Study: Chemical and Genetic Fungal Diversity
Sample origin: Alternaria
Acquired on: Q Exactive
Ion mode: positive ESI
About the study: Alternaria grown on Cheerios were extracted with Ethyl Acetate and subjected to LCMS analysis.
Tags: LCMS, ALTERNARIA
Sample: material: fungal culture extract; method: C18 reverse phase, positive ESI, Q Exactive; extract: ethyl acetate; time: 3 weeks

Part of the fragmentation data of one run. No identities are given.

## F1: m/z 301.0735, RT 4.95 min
102.0914 ... 5
256.1024 ... 5
259.0604 ... 51
260.0639 ... 13
261.0758 ... 44
273.0764 ... 5
279.1194 ... 6
283.0601 ... 99
284.0639 ... 10
301.0728 ... 100

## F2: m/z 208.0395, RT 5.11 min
84.9597 ... 100
102.9703 ... 25
120.9809 ... 11
125.9863 ... 23
143.9969 ... 64
151.0390 ... 10
162.0074 ... 9
167.0128 ... 21
167.0700 ... 7
185.9877 ... 5

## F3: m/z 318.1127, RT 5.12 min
60.0447 ... 4
236.0581 ... 5
254.0700 ... 11
272.0807 ... 100
273.0838 ... 6
277.0859 ... 4
290.0913 ... 30
295.0966 ... 26
313.1078 ... 4
318.1116 ... 6

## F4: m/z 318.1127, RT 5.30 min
60.0447 ... 14
254.0694 ... 10
272.0807 ... 100
273.0823 ... 6
277.0857 ... 5
290.0912 ... 32
295.0965 ... 31
300.2903 ... 4
313.1082 ... 4
318.1117 ... 6

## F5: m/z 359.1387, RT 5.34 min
177.0889 ... 26
207.0987 ... 12
214.1068 ... 5
254.0708 ... 10
272.0807 ... 100
273.0837 ... 11
278.0498 ... 13
290.0913 ... 39
295.0964 ... 45
318.1127 ... 10

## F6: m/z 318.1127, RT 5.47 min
60.0447 ... 11
236.0596 ... 4
254.0699 ... 11
272.0808 ... 100
273.0847 ... 7
277.0865 ... 6
290.0913 ... 32
295.0964 ... 30
313.1072 ... 5
318.1127 ... 8

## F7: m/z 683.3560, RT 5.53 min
337.1597 ... 100
338.1622 ... 10
369.1854 ... 22
683.3552 ... 21

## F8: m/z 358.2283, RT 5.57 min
177.0889 ... 2
207.0992 ... 1
214.1072 ... 1
254.0697 ... 1
272.0807 ... 12
277.0855 ... 1
290.0906 ... 4
295.0966 ... 4
318.1125 ... 1
358.2277 ... 100

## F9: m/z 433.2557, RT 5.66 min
83.0492 ... 9
175.0154 ... 29
231.0784 ... 7
275.0678 ... 12
331.1302 ... 100
332.1339 ... 40
387.1932 ... 58
388.1967 ... 36
393.2977 ... 11
414.2908 ... 6

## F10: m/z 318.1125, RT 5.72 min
60.0447 ... 25
236.0567 ... 5
254.0699 ... 12
272.0807 ... 100
273.0839 ... 8
277.0856 ... 5
290.0916 ... 33
295.0964 ... 33
313.1070 ... 5
318.1125 ... 6

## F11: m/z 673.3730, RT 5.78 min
177.0883 ... 89
178.0912 ... 4
207.0990 ... 100
208.1029 ... 5
253.1414 ... 5
269.1360 ... 4
283.1515 ... 54
301.1620 ... 12
329.1929 ... 3
377.2137 ... 5

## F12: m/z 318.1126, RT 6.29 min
60.0447 ... 13
236.0592 ... 5
254.0696 ... 11
272.0808 ... 100
273.0836 ... 7
277.0882 ... 6
290.0914 ... 33
295.0965 ... 33
313.1065 ... 5
318.1125 ... 9

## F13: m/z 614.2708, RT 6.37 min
70.0083 ... 11
356.0253 ... 3
391.1889 ... 9
403.7462 ... 2
442.3497 ... 2
554.2512 ... 70
555.2545 ... 13
614.2709 ... 100

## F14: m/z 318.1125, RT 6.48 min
60.0447 ... 9
236.0602 ... 4
254.0696 ... 11
272.0808 ... 100
273.0836 ... 9
277.0854 ... 8
290.0914 ... 32
295.0966 ... 34
313.1064 ... 6
318.1136 ... 9

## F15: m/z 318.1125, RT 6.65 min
60.0447 ... 9
254.0700 ... 10
272.0807 ... 100
273.0838 ... 8
277.0888 ... 7
290.0911 ... 37
295.0966 ... 37
296.1000 ... 5
313.1060 ... 5
318.1127 ... 9

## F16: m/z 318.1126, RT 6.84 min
60.0448 ... 13
254.0705 ... 11
272.0807 ... 100
273.0817 ... 7
277.0863 ... 9
290.0912 ... 34
295.0967 ... 38
313.1062 ... 5
318.1127 ... 12

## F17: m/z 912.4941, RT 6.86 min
412.1569 ... 77
430.1673 ... 38
484.2144 ... 100
501.2184 ... 45
502.2242 ... 60
525.2426 ... 32
841.4406 ... 87
842.4423 ... 25
869.4760 ... 32
912.4908 ... 66

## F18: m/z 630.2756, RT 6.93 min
57.0701 ... 6
81.0699 ... 8
95.0854 ... 12
107.0854 ... 6
109.1013 ... 12
119.0857 ... 6
121.1011 ... 6
326.0729 ... 6
566.2521 ... 7
630.2735 ... 100

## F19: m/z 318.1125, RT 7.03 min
60.0447 ... 11
254.0696 ... 10
272.0509 ... 3
272.0807 ... 100
273.0801 ... 8
277.0837 ... 7
290.0912 ... 35
295.0962 ... 37
313.1070 ... 6
318.1127 ... 10

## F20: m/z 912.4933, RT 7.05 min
412.1566 ... 91
430.1670 ... 26
484.2150 ... 100
501.2164 ... 40
502.2251 ... 72
525.2403 ... 30
697.3153 ... 26
841.4443 ... 76
869.4733 ... 30
912.4913 ... 65

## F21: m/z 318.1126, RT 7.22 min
60.0447 ... 16
102.0915 ... 4
254.0703 ... 10
272.0808 ... 100
273.0811 ... 9
290.0909 ... 29
295.0964 ... 41
300.2895 ... 3
313.1057 ... 4
318.1134 ... 9

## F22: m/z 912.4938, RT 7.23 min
412.1570 ... 79
430.1684 ... 23
484.2140 ... 100
501.2175 ... 39
502.2243 ... 56
525.2414 ... 33
697.3132 ... 24
841.4431 ... 64
869.4725 ... 33
912.4938 ... 60

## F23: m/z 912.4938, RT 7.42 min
412.1571 ... 79
430.1676 ... 31
484.2144 ... 100
501.2178 ... 40
502.2249 ... 62
525.2407 ... 33
697.3146 ... 25
841.4436 ... 64
869.4750 ... 33
912.4949 ... 52

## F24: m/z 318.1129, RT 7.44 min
60.0448 ... 27
254.0699 ... 11
259.0610 ... 6
272.0807 ... 100
273.0800 ... 6
282.2790 ... 5
290.0922 ... 28
295.0967 ... 42
313.1074 ... 5
318.1117 ... 14

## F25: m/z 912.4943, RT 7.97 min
412.1570 ... 77
430.1674 ... 29
484.2144 ... 100
485.2198 ... 23
501.2175 ... 41
502.2248 ... 58
525.2411 ... 35
841.4426 ... 61
869.4752 ... 32
912.4942 ... 50

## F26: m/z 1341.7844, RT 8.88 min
412.1572 ... 54
430.1678 ... 28
484.2145 ... 67
501.2176 ... 48
502.2248 ... 43
841.4431 ... 55
869.4758 ... 26
894.4828 ... 69
912.4940 ... 100
913.4979 ... 25

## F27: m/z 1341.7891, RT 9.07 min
412.1571 ... 51
430.1673 ... 24
484.2144 ... 69
501.2181 ... 43
502.2247 ... 41
525.2416 ... 26
841.4435 ... 55
869.4734 ... 29
894.4834 ... 66
912.4937 ... 100

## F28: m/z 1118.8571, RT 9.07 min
81.0681 ... 4
220.0944 ... 23
321.2401 ... 14
639.4954 ... 15
640.4983 ... 4
641.5115 ... 13
920.7392 ... 11
921.7502 ... 100
922.7540 ... 27
1118.8562 ... 83

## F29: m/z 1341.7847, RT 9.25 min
412.1571 ... 50
484.2143 ... 74
501.2174 ... 47
502.2246 ... 44
525.2411 ... 31
823.4340 ... 28
841.4429 ... 57
869.4742 ... 32
894.4829 ... 69
912.4938 ... 100

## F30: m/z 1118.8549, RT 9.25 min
220.0944 ... 23
319.2244 ... 4
321.2399 ... 14
639.4951 ... 16
640.4999 ... 4
641.5100 ... 12
920.7400 ... 12
921.7500 ... 100
922.7535 ... 27
1118.8561 ... 85

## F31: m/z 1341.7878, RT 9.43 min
412.1568 ... 39
430.1679 ... 24
484.2144 ... 58
501.2174 ... 45
502.2246 ... 37
841.4427 ... 59
869.4733 ... 28
894.4828 ... 67
912.4937 ... 100
913.4964 ... 26

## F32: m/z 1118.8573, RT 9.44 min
95.0837 ... 4
220.0945 ... 23
319.2246 ... 4
321.2400 ... 13
639.4946 ... 14
641.5112 ... 11
920.7376 ... 11
921.7501 ... 100
922.7532 ... 22
1118.8562 ... 83

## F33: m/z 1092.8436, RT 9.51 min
198.1126 ... 20
220.0946 ... 25
309.2788 ... 21
319.2247 ... 10
321.2398 ... 14
615.4951 ... 12
639.4954 ... 17
895.7348 ... 100
896.7376 ... 28
1092.8409 ... 79

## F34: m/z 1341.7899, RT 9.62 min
412.1570 ... 64
484.2140 ... 93
501.2174 ... 69
502.2237 ... 68
841.4423 ... 66
842.4459 ... 47
894.4828 ... 68
895.4860 ... 55
912.4936 ... 100
913.4963 ... 87

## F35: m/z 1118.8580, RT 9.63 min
81.0685 ... 5
220.0945 ... 28
319.2240 ... 6
321.2399 ... 16
639.4952 ... 18
641.5110 ... 12
920.7393 ... 13
921.7501 ... 100
922.7537 ... 26
1118.8562 ... 83

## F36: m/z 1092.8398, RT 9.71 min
198.1125 ... 23
220.0944 ... 23
309.2787 ... 17
321.2404 ... 11
615.4956 ... 14
639.4945 ... 15
894.7227 ... 10
895.7339 ... 100
896.7365 ... 24
1092.8400 ... 93

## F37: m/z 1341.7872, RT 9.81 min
412.1568 ... 44
430.1675 ... 24
484.2144 ... 60
501.2172 ... 44
502.2245 ... 35
525.2413 ... 26
841.4423 ... 56
869.4746 ... 29
894.4828 ... 64
912.4935 ... 100

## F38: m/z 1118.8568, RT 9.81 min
95.0840 ... 5
220.0944 ... 29
319.2245 ... 6
321.2396 ... 14
639.4954 ... 17
641.5102 ... 13
920.7377 ... 13
921.7499 ... 100
922.7537 ... 33
1118.8555 ... 84

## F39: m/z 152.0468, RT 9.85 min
88.0042 ... 20
89.0019 ... 6
97.0096 ... 7
100.0142 ... 5
111.0202 ... 100
112.0178 ... 29
115.9640 ... 5

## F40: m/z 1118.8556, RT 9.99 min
220.0945 ... 25
319.2242 ... 6
321.2399 ... 13
639.4950 ... 16
640.4979 ... 5
641.5105 ... 11
920.7385 ... 12
921.7501 ... 100
922.7541 ... 32
1118.8561 ... 87

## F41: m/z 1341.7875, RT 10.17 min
412.1570 ... 45
430.1675 ... 30
484.2144 ... 65
501.2174 ... 54
502.2248 ... 41
525.2414 ... 31
841.4429 ... 67
869.4742 ... 29
894.4832 ... 59
912.4937 ... 100

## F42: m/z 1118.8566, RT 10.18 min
89.0584 ... 9
220.0945 ... 30
319.2242 ... 8
321.2404 ... 16
639.4948 ... 19
641.5104 ... 11
920.7380 ... 12
921.7506 ... 100
922.7548 ... 30
1118.8564 ... 87

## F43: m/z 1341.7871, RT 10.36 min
412.1571 ... 58
430.1677 ... 32
484.2143 ... 76
501.2178 ... 53
502.2246 ... 50
525.2413 ... 38
841.4427 ... 64
869.4741 ... 32
894.4830 ... 56
912.4937 ... 100

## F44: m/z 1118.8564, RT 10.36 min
89.0579 ... 7
220.0946 ... 24
319.2245 ... 6
321.2397 ... 13
639.4955 ... 17
641.5104 ... 9
920.7381 ... 12
921.7500 ... 100
922.7544 ... 24
1118.8562 ... 89

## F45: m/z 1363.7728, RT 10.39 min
236.0892 ... 15
412.1569 ... 21
484.2140 ... 27
502.2247 ... 21
525.2412 ... 18
841.4421 ... 29
869.4733 ... 13
912.4934 ... 37
935.4840 ... 29
1363.7677 ... 100

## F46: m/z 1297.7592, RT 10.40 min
412.1565 ... 43
484.2144 ... 58
501.2178 ... 32
502.2247 ... 36
525.2429 ... 29
841.4431 ... 59
869.4742 ... 29
894.4817 ... 29
912.4934 ... 100
913.4938 ... 25

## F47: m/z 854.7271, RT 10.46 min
67.0543 ... 60
69.0700 ... 35
71.0856 ... 37
81.0700 ... 86
83.0856 ... 41
95.0856 ... 98
109.1012 ... 53
123.1169 ... 36
597.4897 ... 51
854.7313 ... 100

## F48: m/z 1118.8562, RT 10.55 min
89.0581 ... 11
220.0946 ... 25
319.2247 ... 8
321.2401 ... 13
639.4946 ... 18
641.5107 ... 11
920.7383 ... 11
921.7504 ... 100
922.7540 ... 25
1118.8562 ... 88

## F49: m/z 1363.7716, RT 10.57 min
236.0893 ... 13
380.2195 ... 11
412.1570 ... 19
484.2141 ... 26
502.2252 ... 18
525.2417 ... 14
841.4429 ... 26
912.4935 ... 38
935.4825 ... 23
1363.7683 ... 100

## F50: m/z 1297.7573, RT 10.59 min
412.1568 ... 48
484.2145 ... 67
501.2174 ... 36
502.2249 ... 42
525.2412 ... 32
841.4421 ... 58
869.4753 ... 29
894.4856 ... 23
912.4935 ... 100
913.4963 ... 26

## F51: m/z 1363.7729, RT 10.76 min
236.0894 ... 27
412.1570 ... 40
484.2141 ... 50
502.2242 ... 36
841.4429 ... 47
842.4462 ... 31
912.4939 ... 57
913.4966 ... 43
935.4829 ... 43
1363.7689 ... 100

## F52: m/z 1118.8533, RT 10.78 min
89.0581 ... 16
220.0945 ... 28
319.2244 ... 11
321.2401 ... 16
639.4957 ... 21
641.5112 ... 15
920.7398 ... 10
921.7504 ... 100
922.7532 ... 29
1118.8564 ... 76

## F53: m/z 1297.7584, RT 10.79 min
412.1571 ... 43
484.2144 ... 53
501.2171 ... 36
502.2248 ... 37
525.2408 ... 30
841.4422 ... 64
869.4741 ... 29
894.4838 ... 24
912.4933 ... 100
913.4958 ... 26

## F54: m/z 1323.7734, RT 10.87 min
412.1568 ... 52
484.2145 ... 68
501.2173 ... 39
502.2238 ... 40
525.2417 ... 29
841.4414 ... 63
869.4714 ... 29
894.4833 ... 42
912.4945 ... 100
913.4952 ... 28

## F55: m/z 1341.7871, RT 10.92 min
412.1570 ... 40
430.1674 ... 23
484.2142 ... 52
501.2173 ... 52
502.2243 ... 35
525.2412 ... 24
841.4430 ... 55
869.4746 ... 23
894.4830 ... 53
912.4936 ... 100

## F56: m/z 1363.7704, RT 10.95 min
236.0895 ... 16
380.2197 ... 14
412.1570 ... 24
484.2146 ... 33
502.2250 ... 21
525.2414 ... 16
841.4429 ... 28
912.4935 ... 36
935.4837 ... 25
1363.7689 ... 100

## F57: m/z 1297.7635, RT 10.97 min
412.1566 ... 48
484.2142 ... 66
501.2177 ... 34
502.2244 ... 44
525.2403 ... 32
841.4428 ... 60
842.4457 ... 36
869.4736 ... 32
912.4936 ... 100
913.4964 ... 68

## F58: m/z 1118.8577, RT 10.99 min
89.0582 ... 22
119.0505 ... 13
133.0840 ... 11
220.0944 ... 29
321.2398 ... 15
639.4956 ... 21
641.5117 ... 11
921.7503 ... 100
922.7534 ... 28
1118.8561 ... 81

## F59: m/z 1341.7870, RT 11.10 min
412.1570 ... 65
430.1673 ... 38
484.2143 ... 85
501.2173 ... 63
502.2246 ... 52
525.2410 ... 41
841.4429 ... 63
869.4747 ... 26
894.4829 ... 53
912.4935 ... 100

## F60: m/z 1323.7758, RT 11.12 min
412.1571 ... 47
484.2149 ... 52
501.2180 ... 32
502.2252 ... 36
525.2424 ... 29
823.4327 ... 23
841.4432 ... 58
869.4754 ... 27
894.4813 ... 43
912.4935 ... 100

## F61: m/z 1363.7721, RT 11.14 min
236.0893 ... 14
412.1568 ... 23
484.2143 ... 29
502.2251 ... 18
525.2412 ... 14
769.3859 ... 13
841.4426 ... 28
912.4932 ... 38
935.4832 ... 23
1363.7688 ... 100

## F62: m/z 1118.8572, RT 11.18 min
89.0579 ... 27
93.0347 ... 15
119.0500 ... 17
133.0835 ... 15
147.0445 ... 13
220.0946 ... 27
639.4950 ... 15
921.7501 ... 100
922.7538 ... 28
1118.8562 ... 86

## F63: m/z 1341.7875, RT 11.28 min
412.1568 ... 50
430.1673 ... 27
484.2141 ... 61
501.2171 ... 54
502.2243 ... 38
525.2410 ... 27
841.4426 ... 58
869.4739 ... 25
894.4826 ... 51
912.4932 ... 100

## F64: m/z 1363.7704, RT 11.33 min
236.0893 ... 15
412.1567 ... 22
484.2142 ... 28
502.2249 ... 21
525.2415 ... 16
841.4426 ... 29
869.4739 ... 12
912.4933 ... 38
935.4830 ... 24
1363.7678 ... 100

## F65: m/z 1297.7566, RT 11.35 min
412.1569 ... 48
484.2145 ... 63
501.2176 ... 30
502.2248 ... 40
525.2414 ... 29
841.4427 ... 59
869.4764 ... 28
894.4821 ... 23
912.4934 ... 100
913.4969 ... 26

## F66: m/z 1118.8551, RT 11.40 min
89.0577 ... 26
93.0346 ... 13
119.0499 ... 18
133.0833 ... 12
220.0944 ... 26
321.2395 ... 14
639.4944 ... 21
921.7498 ... 100
922.7535 ... 27
1118.8560 ... 79

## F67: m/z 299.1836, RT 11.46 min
253.1778 ... 3
259.0603 ... 97
299.1827 ... 100

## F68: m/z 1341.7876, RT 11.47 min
412.1569 ... 41
430.1673 ... 26
484.2141 ... 55
501.2171 ... 52
502.2242 ... 38
525.2410 ... 26
841.4427 ... 55
894.4823 ... 50
912.4933 ... 100
913.4959 ... 24

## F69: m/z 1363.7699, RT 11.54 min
236.0894 ... 16
380.2195 ... 12
412.1569 ... 24
484.2142 ... 31
502.2246 ... 21
525.2420 ... 14
841.4429 ... 27
912.4937 ... 39
935.4832 ... 23
1363.7684 ... 100

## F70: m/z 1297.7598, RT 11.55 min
412.1573 ... 41
484.2144 ... 56
501.2174 ... 29
502.2250 ... 32
525.2410 ... 24
841.4427 ... 61
869.4764 ... 24
894.4812 ... 21
912.4932 ... 100
913.4969 ... 22

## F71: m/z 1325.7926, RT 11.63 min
412.1567 ... 78
484.2147 ... 84
501.2170 ... 58
502.2249 ... 61
841.4418 ... 55
842.4448 ... 54
895.4861 ... 48
896.4974 ... 99
912.4919 ... 100
913.4957 ... 85

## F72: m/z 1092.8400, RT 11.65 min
198.1127 ... 8
220.0942 ... 25
309.2787 ... 10
319.2245 ... 12
321.2407 ... 8
615.4952 ... 9
639.4929 ... 16
895.7335 ... 100
896.7358 ... 27
1092.8392 ... 86

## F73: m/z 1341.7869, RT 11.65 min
412.1568 ... 29
484.2140 ... 40
501.2170 ... 46
502.2238 ... 27
525.2408 ... 19
841.4422 ... 53
869.4738 ... 23
894.4824 ... 52
912.4932 ... 100
913.4958 ... 26

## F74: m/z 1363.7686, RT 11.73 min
236.0893 ... 17
412.1565 ... 25
484.2142 ... 32
502.2245 ... 24
525.2411 ... 19
769.3860 ... 15
841.4425 ... 28
912.4933 ... 39
935.4825 ... 26
1363.7683 ... 100

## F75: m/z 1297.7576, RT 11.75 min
412.1567 ... 42
484.2141 ... 58
501.2171 ... 35
502.2241 ... 45
525.2406 ... 28
841.4430 ... 67
842.4454 ... 42
869.4746 ... 31
912.4927 ... 100
913.4956 ... 82

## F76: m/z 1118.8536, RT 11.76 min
89.0574 ... 29
93.0343 ... 16
116.0499 ... 15
119.0494 ... 21
133.0829 ... 18
220.0902 ... 24
639.4948 ... 20
921.7502 ... 100
922.7535 ... 23
1118.8564 ... 87

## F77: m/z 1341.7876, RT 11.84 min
412.1570 ... 66
430.1676 ... 37
484.2142 ... 86
501.2175 ... 60
502.2247 ... 53
525.2413 ... 39
841.4428 ... 64
869.4744 ... 28
894.4830 ... 54
912.4938 ... 100

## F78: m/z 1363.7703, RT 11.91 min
236.0894 ... 16
380.2191 ... 12
412.1572 ... 25
484.2146 ... 36
502.2251 ... 19
525.2420 ... 18
841.4420 ... 28
912.4935 ... 37
935.4841 ... 24
1363.7690 ... 100

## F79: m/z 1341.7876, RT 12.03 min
412.1568 ... 52
430.1675 ... 28
484.2141 ... 67
501.2172 ... 54
502.2242 ... 40
525.2408 ... 27
841.4427 ... 59
869.4742 ... 25
894.4825 ... 53
912.4933 ... 100

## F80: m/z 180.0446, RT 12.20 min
56.9651 ... 100
97.9914 ... 55
111.9684 ... 25
113.9637 ... 18
116.0019 ... 28
116.9719 ... 83
129.9791 ... 11
139.9880 ... 69
157.0571 ... 10
157.9738 ... 11

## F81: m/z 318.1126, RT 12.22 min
244.8596 ... 21
254.0696 ... 12
254.8444 ... 23
272.0808 ... 100
272.8548 ... 52
277.8601 ... 10
290.0912 ... 31
295.0965 ... 36
295.8701 ... 24
318.1119 ... 11

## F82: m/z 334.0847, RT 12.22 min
158.9739 ... 8
252.0311 ... 6
257.0812 ... 5
270.0424 ... 56
288.0530 ... 66
289.0569 ... 4
293.0583 ... 100
294.0616 ... 9
311.0689 ... 26
334.0849 ... 48

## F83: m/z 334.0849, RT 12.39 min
158.9739 ... 9
252.0310 ... 6
270.0424 ... 62
271.0459 ... 4
288.0529 ... 69
289.0568 ... 5
293.0582 ... 100
294.0634 ... 8
311.0688 ... 26
334.0848 ... 24
